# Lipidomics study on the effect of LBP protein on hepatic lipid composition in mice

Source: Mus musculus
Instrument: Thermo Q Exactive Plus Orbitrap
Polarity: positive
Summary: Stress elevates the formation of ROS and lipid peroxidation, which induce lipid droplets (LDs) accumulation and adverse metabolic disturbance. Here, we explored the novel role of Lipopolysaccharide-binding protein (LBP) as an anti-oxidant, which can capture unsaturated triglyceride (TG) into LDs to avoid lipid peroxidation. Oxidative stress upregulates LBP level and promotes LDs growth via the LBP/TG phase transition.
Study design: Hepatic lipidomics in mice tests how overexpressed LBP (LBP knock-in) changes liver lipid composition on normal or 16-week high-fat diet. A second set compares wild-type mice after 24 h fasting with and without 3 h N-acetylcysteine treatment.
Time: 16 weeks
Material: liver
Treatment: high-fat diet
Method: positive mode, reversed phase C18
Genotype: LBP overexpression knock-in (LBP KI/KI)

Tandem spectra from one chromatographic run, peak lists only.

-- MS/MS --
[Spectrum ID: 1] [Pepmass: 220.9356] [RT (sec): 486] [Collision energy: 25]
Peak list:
90.9776	100
133.1021	2
161.0965	3
161.1332	3
175.1125	4
203.1078	4
203.1791	2

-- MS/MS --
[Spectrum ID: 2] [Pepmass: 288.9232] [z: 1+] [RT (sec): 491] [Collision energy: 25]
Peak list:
90.9776	100
220.9104	2
220.9354	54

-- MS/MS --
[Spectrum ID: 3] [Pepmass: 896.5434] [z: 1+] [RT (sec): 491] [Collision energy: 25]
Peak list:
86.0974	14
92.0588	3
146.9825	26
337.2753	4
489.2390	3
526.3298	2
623.5069	8
645.4881	100
769.4814	55
828.5550	93

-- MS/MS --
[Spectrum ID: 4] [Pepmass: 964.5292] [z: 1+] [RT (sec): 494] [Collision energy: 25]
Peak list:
86.0973	17
92.0589	3
146.9824	22
314.0365	5
337.2741	4
527.1860	3
546.8708	3
623.5052	7
645.4877	100
645.6086	5
646.4990	4
769.4814	55
828.5550	90
829.5554	3

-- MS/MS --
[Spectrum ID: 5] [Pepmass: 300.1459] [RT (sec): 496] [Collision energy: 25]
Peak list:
89.0606	3
133.0868	2
169.9873	2
265.1811	2
265.2167	2
300.1456	100

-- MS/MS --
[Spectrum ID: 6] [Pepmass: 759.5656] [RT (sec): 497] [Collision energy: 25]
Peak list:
86.0973	6
125.0008	3
167.0566	3
184.0743	100
185.0777	33
186.0782	26
299.0634	4
300.0638	5
307.7320	3
359.0309	4
414.7708	3
690.4061	3
759.5612	8

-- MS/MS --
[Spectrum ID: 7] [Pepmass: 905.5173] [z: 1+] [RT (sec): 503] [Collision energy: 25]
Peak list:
113.9593	2
146.9817	2
268.9826	2
286.1559	2
286.9914	100
301.2147	2
305.0031	5
487.2248	4
531.7507	2
605.5568	5
627.5461	2
628.5366	2
649.2789	3
905.5165	90

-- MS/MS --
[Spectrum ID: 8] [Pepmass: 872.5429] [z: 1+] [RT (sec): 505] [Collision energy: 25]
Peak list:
86.0973	14
146.9822	33
229.1250	2
502.3322	6
599.5054	16
621.4878	77
745.4801	53
804.5536	100

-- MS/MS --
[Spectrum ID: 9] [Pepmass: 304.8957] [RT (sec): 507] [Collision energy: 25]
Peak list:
80.9145	4
90.9775	100
110.9233	4
168.0243	5
203.1074	4
236.9078	12

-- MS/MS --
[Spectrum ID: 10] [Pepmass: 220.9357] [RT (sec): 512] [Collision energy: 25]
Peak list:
81.0706	2
90.9776	100
95.0859	2
133.1022	3
161.1345	3
203.1078	4

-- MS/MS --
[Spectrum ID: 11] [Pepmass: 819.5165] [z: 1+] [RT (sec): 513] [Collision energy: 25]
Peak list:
91.0545	3
108.8647	1
159.0189	1
176.9935	1
184.0745	4
204.8708	1
230.1038	1
327.6553	1
339.2909	2
463.2216	8
481.2343	10
706.8824	1
819.5154	100

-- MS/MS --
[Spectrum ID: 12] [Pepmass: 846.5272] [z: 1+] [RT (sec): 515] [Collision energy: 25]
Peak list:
86.0973	12
110.9260	2
146.9824	27
500.3094	2
573.4904	13
595.4728	83
595.5807	4
638.9719	2
719.3314	4
719.4651	61
719.6077	3
778.5388	100

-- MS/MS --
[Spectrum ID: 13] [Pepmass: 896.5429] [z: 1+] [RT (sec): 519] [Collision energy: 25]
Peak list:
86.0973	15
92.0579	2
146.9824	21
513.2421	2
550.3318	3
623.5069	11
645.4880	100
769.4807	64
828.5544	84

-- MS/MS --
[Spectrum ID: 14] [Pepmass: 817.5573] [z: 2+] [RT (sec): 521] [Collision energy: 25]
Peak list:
86.0974	15
146.9819	10
184.0741	100
478.3312	21
550.3311	49
621.4881	5
623.5019	8
645.4874	40
646.4918	5
769.4813	28
804.5460	5
806.5679	18
828.5504	40
1084.7747	5

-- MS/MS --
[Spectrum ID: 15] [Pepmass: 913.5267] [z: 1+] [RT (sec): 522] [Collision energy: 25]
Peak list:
86.0974	19
146.9825	20
162.9567	7
184.0746	5
623.5079	11
645.4885	100
646.4899	9
653.5429	6
769.4827	61
770.4839	3
786.4648	16
828.5554	95
829.5584	10
845.5316	17

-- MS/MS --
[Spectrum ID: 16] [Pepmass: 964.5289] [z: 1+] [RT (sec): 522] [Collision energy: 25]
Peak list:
86.0974	13
92.0597	3
146.9826	23
314.0378	11
325.0025	4
478.3301	3
513.2412	4
623.5079	11
645.4883	100
646.4958	4
769.4808	60
770.4791	4
828.5553	82
964.5203	6

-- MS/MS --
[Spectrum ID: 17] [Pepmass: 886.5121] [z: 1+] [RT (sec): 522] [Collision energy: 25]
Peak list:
86.0975	17
92.0592	3
146.9824	21
184.0739	7
478.3312	4
513.2383	3
550.3311	5
623.5061	10
645.4883	100
646.4924	12
769.4817	61
770.4906	7
828.5546	86
829.5560	8

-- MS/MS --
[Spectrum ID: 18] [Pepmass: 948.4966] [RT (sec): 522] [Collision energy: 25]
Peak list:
86.0974	18
146.9822	20
281.0122	8
315.0171	5
325.0026	22
326.0038	9
478.3311	6
550.3306	6
623.5073	14
645.4883	100
769.4832	56
828.5542	81
890.5211	7
948.4870	9

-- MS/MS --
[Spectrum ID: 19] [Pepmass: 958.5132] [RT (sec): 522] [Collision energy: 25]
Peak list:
86.0974	25
146.9825	22
478.3314	36
550.3315	32
623.5057	24
634.2921	20
645.4883	87
646.4857	10
769.4811	55
785.4465	14
828.5547	76
844.5198	39
890.5258	100
958.5140	36

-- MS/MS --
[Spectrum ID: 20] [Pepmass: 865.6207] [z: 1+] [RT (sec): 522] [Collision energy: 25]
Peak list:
86.0975	5
184.0742	100
551.3335	2
806.5737	16
807.5679	4

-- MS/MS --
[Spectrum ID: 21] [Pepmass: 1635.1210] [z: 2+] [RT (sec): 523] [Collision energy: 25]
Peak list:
85.4953	2
86.0974	14
92.0588	4
146.9824	11
198.0899	5
623.5067	7
645.4877	71
646.4911	14
769.4808	57
770.4844	12
820.5891	3
828.5541	100
829.5575	23
1635.1218	4

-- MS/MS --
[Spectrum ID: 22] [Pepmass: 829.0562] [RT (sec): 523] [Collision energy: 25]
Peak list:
86.0974	16
146.9824	28
513.2396	3
623.5063	11
645.4875	100
769.4808	43

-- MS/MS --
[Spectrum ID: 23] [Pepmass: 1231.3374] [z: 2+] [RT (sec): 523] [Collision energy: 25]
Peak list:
85.4953	2
86.0974	15
92.0588	3
146.9824	16
198.0900	2
623.5065	8
645.4876	87
646.4912	16
769.4807	65
770.4841	13
828.5541	100
829.5577	22
1634.1195	3

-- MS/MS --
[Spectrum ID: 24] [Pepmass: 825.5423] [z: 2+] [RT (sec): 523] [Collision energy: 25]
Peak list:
86.0974	22
478.3310	100
550.3315	94
551.5048	22
623.5062	27
661.4280	15
697.4259	37
785.4443	14
825.5457	87
844.5187	32
916.5195	12
968.5139	13
1100.7612	18
1172.7650	21

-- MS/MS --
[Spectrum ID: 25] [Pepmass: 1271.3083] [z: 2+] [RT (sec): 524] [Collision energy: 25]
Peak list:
86.0974	33
146.9825	24
478.3309	27
550.3320	41
551.3362	14
623.5071	14
645.4882	100
646.4917	43
769.4810	69
770.4843	32
828.5547	87
829.5573	44
860.4938	15
906.4973	19

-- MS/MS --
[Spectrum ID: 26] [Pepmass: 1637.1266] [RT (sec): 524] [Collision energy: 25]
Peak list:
86.0973	37
146.9824	40
198.0897	11
623.5064	8
624.5098	10
645.4877	81
646.4910	100
647.4952	49
769.4810	42
770.4841	59
771.4874	34
828.5543	59
829.5574	89
830.5612	56

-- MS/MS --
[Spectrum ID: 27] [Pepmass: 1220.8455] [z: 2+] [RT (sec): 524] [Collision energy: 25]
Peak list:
86.0973	17
146.9823	10
184.0741	100
478.3310	15
550.3308	32
623.5068	8
645.4880	37
646.4902	12
769.4803	31
770.4824	8
806.5715	26
828.5535	57
829.5573	16
1220.8368	20

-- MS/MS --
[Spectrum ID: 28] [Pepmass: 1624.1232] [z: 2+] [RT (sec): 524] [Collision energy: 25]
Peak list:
86.0974	42
184.0741	78
198.0898	61
478.3311	51
550.3311	100
551.3350	19
645.4879	23
769.4785	22
806.5728	21
828.5508	50
829.5533	21
1220.3313	25
1220.8340	40
1624.1134	19

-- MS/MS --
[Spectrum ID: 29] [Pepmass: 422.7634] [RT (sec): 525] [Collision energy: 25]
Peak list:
86.0973	12
125.0008	3
163.0168	4
367.1959	100
385.2053	2
419.2549	7

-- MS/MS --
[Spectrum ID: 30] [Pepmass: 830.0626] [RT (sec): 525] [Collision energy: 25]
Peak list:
86.0974	16
87.1007	2
146.9824	31
514.2422	2
624.5098	12
645.4883	16
646.4909	100
647.4946	2
769.4817	5
770.4843	49

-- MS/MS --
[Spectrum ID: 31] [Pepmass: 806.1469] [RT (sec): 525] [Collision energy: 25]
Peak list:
116.9116	7
127.1478	7
129.9991	7
159.2063	7
180.0432	7
184.0744	100
293.7366	9
474.4551	9

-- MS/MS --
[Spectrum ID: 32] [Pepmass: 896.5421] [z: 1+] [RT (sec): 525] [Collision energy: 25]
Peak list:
86.0963	13
92.0578	2
146.9824	19
513.2396	3
550.3300	3
623.5069	12
645.4878	100
769.4810	60
828.5545	85

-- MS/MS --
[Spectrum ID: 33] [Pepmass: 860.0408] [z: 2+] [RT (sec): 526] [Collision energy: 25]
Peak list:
86.0972	26
146.9826	22
184.0742	96
478.3310	37
550.3291	29
623.5038	25
645.4875	94
646.4907	32
769.4818	53
828.5535	62
829.5622	26
844.5187	36
890.5251	100
891.5318	39

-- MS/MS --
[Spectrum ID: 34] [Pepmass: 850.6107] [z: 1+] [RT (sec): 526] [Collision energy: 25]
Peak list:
86.0971	5
125.0000	3
183.9060	2
184.0740	100
225.1853	2
250.8742	2
308.7437	2
330.0396	2
355.0710	4
419.0037	3
551.5025	4
577.5231	12
806.5720	15

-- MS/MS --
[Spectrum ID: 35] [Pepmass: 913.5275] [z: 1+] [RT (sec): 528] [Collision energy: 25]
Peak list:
86.0974	32
146.9823	48
164.9212	12
623.5002	12
645.4874	100
646.4880	13
653.5518	17
671.5038	29
672.5073	85
769.4832	55
795.4945	16
796.5008	54
828.5540	94
855.5743	81

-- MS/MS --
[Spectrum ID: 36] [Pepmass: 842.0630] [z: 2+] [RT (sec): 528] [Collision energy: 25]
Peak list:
86.0973	32
146.9825	44
645.4882	93
646.4937	22
671.5043	100
672.5078	24
769.4804	61
770.4837	18
795.4999	52
796.4968	16
828.5555	67
829.5567	19
854.5706	63
855.5751	21

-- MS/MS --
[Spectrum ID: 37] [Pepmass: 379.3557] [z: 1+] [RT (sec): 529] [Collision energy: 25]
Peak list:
83.8937	1
103.8934	1
164.9215	2
229.8432	2
311.1266	1
315.2858	1
379.3557	100

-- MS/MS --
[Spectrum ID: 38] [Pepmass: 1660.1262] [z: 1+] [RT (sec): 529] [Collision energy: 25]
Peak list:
86.0974	66
104.1079	21
146.9823	42
301.5603	16
645.4892	87
649.5193	14
666.4807	19
671.5047	100
672.5046	13
725.5508	16
769.4836	43
795.4954	60
828.5547	75
854.5712	82

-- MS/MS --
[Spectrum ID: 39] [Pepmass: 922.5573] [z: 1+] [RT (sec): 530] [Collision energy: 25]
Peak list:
86.0974	14
146.9824	19
550.3342	3
649.5232	10
671.5040	100
795.4968	58
854.5706	76

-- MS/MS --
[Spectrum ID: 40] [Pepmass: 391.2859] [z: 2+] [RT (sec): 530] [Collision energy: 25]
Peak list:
97.8041	3
100.7801	3
112.4072	3
117.1643	3
149.0241	100
167.0344	17
191.0711	3
227.1369	8
301.5457	7
342.1894	3
362.2560	3
389.6255	3
432.8773	3
443.2817	3

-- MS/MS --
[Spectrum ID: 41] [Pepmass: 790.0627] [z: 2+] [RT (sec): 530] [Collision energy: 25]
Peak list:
86.0973	23
146.9825	21
184.0743	18
301.5457	17
499.0198	6
542.4941	83
648.5082	8
649.5219	14
666.4852	100
671.5054	94
725.5597	93
726.5690	7
795.4957	57
854.5708	56

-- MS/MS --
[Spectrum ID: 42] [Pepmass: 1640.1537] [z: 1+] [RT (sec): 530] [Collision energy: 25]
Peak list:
86.0974	6
104.1080	3
184.0741	100
185.0775	6
198.0896	2
671.5021	2
806.5721	6
807.5770	6
832.5888	7
833.5936	7

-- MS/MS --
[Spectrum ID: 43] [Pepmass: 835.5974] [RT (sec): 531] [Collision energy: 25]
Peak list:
86.0974	6
125.0005	3
184.0742	100
185.0776	30
186.0786	19
835.6009	7

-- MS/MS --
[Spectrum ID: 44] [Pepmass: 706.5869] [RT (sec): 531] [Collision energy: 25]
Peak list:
86.0974	3
184.0741	100
185.0775	9
186.0785	8

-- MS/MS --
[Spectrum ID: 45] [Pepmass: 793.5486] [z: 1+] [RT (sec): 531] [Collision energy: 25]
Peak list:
86.0973	13
146.9823	8
184.0742	20
185.0762	2
542.4929	78
666.4863	100
725.5602	89

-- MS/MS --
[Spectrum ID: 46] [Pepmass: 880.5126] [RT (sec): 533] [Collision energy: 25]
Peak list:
142.9488	2
465.2376	9
509.2065	14
579.5364	3
793.4786	100
880.5109	20

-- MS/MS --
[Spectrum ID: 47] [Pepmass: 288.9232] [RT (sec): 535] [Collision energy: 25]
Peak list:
90.9776	100
220.9355	53

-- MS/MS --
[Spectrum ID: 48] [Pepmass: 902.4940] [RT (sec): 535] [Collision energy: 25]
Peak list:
251.9624	2
465.2368	27
487.2230	3
505.2302	6
509.2051	12
531.1897	7
574.2521	3
602.5270	3
603.5399	4
618.2195	6
793.4845	4
815.2758	2
815.4601	100
902.4925	100

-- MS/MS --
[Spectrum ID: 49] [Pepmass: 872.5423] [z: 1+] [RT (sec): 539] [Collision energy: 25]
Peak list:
86.0974	14
146.9824	23
227.1339	2
313.2744	4
478.3330	2
489.2386	3
526.3346	4
599.5063	9
621.4886	99
745.4813	60
804.5547	100

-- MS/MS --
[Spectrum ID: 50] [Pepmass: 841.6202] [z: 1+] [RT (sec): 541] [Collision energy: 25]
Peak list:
86.0974	2
184.0741	100
185.0772	3
782.5717	13
783.5729	9

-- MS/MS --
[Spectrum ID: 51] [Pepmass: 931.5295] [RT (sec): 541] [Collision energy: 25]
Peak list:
119.0864	2
203.1803	4
286.9914	100
287.0277	3
305.0030	4
341.3057	14
342.3105	6
465.2371	2
485.2064	2
627.5344	17
628.5408	22
653.5514	4
654.5602	4
931.5316	84

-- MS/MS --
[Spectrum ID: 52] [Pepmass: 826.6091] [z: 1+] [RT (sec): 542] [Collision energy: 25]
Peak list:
86.0972	3
125.0003	2
184.0742	100
552.5062	5
782.5718	16

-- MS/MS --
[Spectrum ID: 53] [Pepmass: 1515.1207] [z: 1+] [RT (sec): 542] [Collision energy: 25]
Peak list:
86.0974	4
184.0741	100
185.0775	2
732.5571	10
733.5601	2
782.5721	11
783.5756	3

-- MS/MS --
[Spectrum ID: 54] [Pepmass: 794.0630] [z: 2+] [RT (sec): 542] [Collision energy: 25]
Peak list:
86.0973	10
146.9825	8
184.0742	100
478.3312	7
526.3311	20
621.4893	26
622.4935	6
624.5091	5
652.5284	4
745.4797	16
782.5737	15
783.5720	5
804.5538	26
805.5529	7

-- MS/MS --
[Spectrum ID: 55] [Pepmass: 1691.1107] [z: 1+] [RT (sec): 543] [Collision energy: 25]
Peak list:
82.8291	3
86.0973	13
89.3923	4
146.9825	20
184.0742	24
301.5544	7
313.2745	4
544.9742	3
599.5060	8
621.4884	96
745.4822	56
802.4736	3
803.4753	3
804.5553	100

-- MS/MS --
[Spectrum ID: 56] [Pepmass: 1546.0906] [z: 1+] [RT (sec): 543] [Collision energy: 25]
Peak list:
86.0974	2
184.0741	100
782.5724	29

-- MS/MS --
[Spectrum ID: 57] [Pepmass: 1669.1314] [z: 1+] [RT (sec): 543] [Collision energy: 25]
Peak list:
86.0974	3
184.0741	100
782.5724	19
783.5762	4

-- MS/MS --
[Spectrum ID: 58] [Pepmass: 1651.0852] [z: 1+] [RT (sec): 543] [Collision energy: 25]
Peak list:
95.0864	2
313.2749	3
623.5059	100

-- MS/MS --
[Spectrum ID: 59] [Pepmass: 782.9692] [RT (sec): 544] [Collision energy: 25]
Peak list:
86.0974	5
125.0005	2
184.0741	100

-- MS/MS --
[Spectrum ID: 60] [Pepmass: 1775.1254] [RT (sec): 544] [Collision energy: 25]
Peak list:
81.0709	4
91.0552	4
95.0865	5
97.1021	2
105.0708	3
109.1021	3
119.0864	4
133.1018	3
203.1804	6
269.2272	3
341.3063	50
395.3176	3
627.5375	100
628.5403	8

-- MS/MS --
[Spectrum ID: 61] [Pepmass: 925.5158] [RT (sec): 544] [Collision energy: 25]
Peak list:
285.0110	6
298.9931	28
299.0627	8
316.9953	5
341.3064	20
343.1957	40
355.0709	22
356.0724	13
359.0308	12
360.0297	7
399.2224	5
477.2324	6
479.1898	8
925.5162	100

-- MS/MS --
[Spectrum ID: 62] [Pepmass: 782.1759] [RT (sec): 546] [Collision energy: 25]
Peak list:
86.0974	4
184.0740	100

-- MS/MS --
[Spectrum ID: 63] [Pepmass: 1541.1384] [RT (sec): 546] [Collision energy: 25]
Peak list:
86.0973	4
184.0740	100
758.5723	11
782.5724	10

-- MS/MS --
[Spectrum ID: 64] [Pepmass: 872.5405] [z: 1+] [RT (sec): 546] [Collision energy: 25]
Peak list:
86.0973	14
146.9823	22
313.2741	6
489.2371	2
526.3289	6
599.5043	13
621.4879	97
745.4801	59
745.6340	2
804.5536	100

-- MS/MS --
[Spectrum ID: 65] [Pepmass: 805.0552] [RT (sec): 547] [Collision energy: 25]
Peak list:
86.0973	16
146.9823	32
313.2744	7
489.2397	3
599.5056	9
621.4872	100
745.4802	44

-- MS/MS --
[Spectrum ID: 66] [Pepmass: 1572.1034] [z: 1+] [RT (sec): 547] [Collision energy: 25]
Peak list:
86.0973	4
146.9823	4
184.0741	100
780.5514	3
781.5643	2
782.5720	18
808.5955	6

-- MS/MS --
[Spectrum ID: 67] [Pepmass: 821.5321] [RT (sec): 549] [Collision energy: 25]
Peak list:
86.0974	8
125.0006	3
162.9565	7
184.0742	100
185.0777	10
762.4578	11

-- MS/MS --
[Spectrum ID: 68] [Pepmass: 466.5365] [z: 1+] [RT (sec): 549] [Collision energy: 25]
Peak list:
116.6289	1
466.5363	100

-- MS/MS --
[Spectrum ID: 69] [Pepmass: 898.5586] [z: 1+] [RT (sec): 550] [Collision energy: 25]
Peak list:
86.0974	14
146.9824	24
339.2901	4
489.2370	3
526.3319	3
625.5241	9
647.5039	100
771.4968	58
830.5700	95

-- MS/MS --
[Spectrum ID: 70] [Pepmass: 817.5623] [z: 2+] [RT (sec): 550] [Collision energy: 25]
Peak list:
86.0973	28
146.9825	41
184.0743	38
301.5577	8
599.5045	6
621.4893	100
625.5206	10
647.5034	99
676.5372	6
745.4807	66
758.5675	10
771.4982	60
804.5531	88
830.5693	94

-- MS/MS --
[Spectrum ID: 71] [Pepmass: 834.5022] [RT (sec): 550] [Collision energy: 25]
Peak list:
86.0974	6
120.9669	3
125.0007	3
167.9805	3
184.0742	100
185.0776	5
207.9991	24
373.2130	2
487.2232	3
552.2477	3
627.5391	3
649.5187	9
650.5139	3
834.4999	41

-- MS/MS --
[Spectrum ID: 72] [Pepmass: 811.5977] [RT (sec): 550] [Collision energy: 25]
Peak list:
86.0974	6
125.0004	3
184.0742	100
185.0776	33
186.0786	23
187.0820	2
811.5995	9

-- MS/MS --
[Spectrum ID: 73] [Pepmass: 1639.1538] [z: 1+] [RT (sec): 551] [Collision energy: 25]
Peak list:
86.0974	30
146.9825	37
184.0743	24
597.4893	9
621.4917	12
625.5209	7
647.5044	100
648.5088	18
771.4974	55
772.4987	8
780.5531	11
804.5526	10
830.5704	96
831.5740	19

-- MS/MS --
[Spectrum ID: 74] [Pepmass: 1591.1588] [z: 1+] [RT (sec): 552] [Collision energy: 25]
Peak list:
86.0974	12
146.9825	11
184.0741	100
597.4879	6
598.4919	6
647.5040	7
648.5082	8
780.5538	9
781.5572	11
782.5677	13
808.5892	7
830.5696	6
831.5746	9
832.5802	7

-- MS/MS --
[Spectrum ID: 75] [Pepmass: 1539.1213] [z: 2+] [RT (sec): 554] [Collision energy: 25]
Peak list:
86.0974	13
86.7256	3
146.9824	22
198.0898	5
575.5053	8
597.4875	43
598.4911	10
721.4803	44
722.4843	11
772.5883	4
780.5538	100
781.5573	29
1539.1190	8

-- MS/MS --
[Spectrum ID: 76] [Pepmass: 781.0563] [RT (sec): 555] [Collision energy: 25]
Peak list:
81.0708	2
86.0973	25
95.0864	3
146.9823	86
465.2396	5
575.5053	31
597.4873	100
598.4910	2
721.4802	59

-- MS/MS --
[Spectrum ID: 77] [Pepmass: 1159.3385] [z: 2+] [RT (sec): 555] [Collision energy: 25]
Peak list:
86.0973	12
86.7255	3
146.9824	26
198.0898	2
575.5056	11
597.4877	48
598.4913	9
721.4807	46
722.4843	9
780.5540	100
781.5577	21
1538.1217	5
1539.1178	3

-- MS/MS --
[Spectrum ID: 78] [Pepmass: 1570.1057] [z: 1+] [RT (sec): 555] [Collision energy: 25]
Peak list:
86.0973	9
146.9824	8
184.0741	100
185.0775	4
198.0897	3
502.3305	3
575.5057	4
597.4875	9
598.4911	3
721.4810	7
758.5731	21
780.5547	13
781.5583	4
842.5253	3

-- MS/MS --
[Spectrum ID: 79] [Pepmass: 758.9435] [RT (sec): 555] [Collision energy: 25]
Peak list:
86.0974	4
184.0741	100

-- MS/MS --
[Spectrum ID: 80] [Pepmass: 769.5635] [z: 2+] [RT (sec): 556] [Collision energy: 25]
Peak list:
86.0974	12
146.9824	16
184.0742	100
478.3317	13
502.3309	30
503.3352	5
575.5058	8
597.4878	21
598.4904	6
600.5082	8
721.4798	18
758.5730	15
780.5530	30
781.5543	10

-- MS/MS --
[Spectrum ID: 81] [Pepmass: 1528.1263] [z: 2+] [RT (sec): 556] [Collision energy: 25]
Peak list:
86.0974	34
184.0741	58
198.0898	57
478.3312	36
502.3311	100
503.3341	18
575.5054	17
772.5876	14
780.5491	38
1020.7211	14
1148.3500	27
1148.8401	48
1149.3276	20
1528.1135	36

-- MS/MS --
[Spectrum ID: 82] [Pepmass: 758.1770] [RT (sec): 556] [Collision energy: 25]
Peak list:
86.0972	6
184.0740	100
589.1683	2

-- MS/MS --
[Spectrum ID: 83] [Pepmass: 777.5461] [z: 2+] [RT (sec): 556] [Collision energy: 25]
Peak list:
86.0972	17
478.3312	89
502.3314	100
575.5057	40
637.4259	10
649.4247	39
664.2707	9
737.4544	11
777.5444	90
796.5215	37
820.5200	12
920.5107	15
1052.7595	27
1076.7644	25

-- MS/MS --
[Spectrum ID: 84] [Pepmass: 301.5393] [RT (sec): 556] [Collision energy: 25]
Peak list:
97.9906	100
104.8593	81
137.8343	77

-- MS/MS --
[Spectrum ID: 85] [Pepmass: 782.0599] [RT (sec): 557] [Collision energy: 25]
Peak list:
81.0708	3
86.0973	26
87.1006	3
95.0863	2
146.9824	96
147.9857	5
465.2387	3
466.2422	3
575.5057	5
576.5089	31
597.4877	18
598.4907	100
721.4811	7
722.4839	63

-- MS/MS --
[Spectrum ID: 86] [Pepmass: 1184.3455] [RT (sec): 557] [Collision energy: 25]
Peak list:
86.0974	65
146.9825	77
184.0741	95
478.3327	27
502.3309	48
503.3356	25
575.5095	29
597.4871	79
598.4890	30
721.4830	54
722.4865	25
780.5544	100
781.5567	40
782.5512	16

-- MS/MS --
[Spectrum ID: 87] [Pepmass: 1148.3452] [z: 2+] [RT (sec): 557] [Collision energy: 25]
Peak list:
86.0975	15
146.9829	19
184.0741	100
229.6301	7
478.3313	10
502.3306	23
575.5079	8
597.4904	35
721.4808	25
758.5737	33
780.5532	63
781.5589	11
1020.2118	17
1148.3293	33

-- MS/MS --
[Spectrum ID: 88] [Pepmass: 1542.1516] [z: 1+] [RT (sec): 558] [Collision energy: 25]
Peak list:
86.0973	10
146.9824	8
184.0741	100
198.0900	6
502.3299	6
597.4875	6
598.4903	6
599.4949	4
758.5731	10
780.5538	7
781.5574	9
782.5621	10
783.5684	6
784.5891	9

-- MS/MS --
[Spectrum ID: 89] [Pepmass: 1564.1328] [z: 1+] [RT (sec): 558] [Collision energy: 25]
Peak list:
86.0973	35
146.9824	72
184.0742	16
575.5055	13
597.4877	57
598.4911	13
623.5035	57
721.4808	45
722.4849	12
747.4958	40
780.5541	100
781.5577	28
806.5699	89
807.5728	21

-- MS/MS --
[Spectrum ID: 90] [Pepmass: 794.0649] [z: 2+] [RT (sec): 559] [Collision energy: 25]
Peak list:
86.0973	35
146.9824	98
575.5060	19
597.4882	76
598.4913	20
623.5037	77
624.5082	21
721.4810	59
722.4852	19
747.4957	54
780.5541	100
781.5573	30
806.5696	93
807.5715	28

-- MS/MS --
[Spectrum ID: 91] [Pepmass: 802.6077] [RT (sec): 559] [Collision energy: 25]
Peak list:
86.0975	8
110.9219	5
133.8750	4
175.9641	4
184.0742	100
213.9036	4
261.0820	4
434.1568	4
502.3308	13
504.3471	4
758.5734	18
764.6354	4
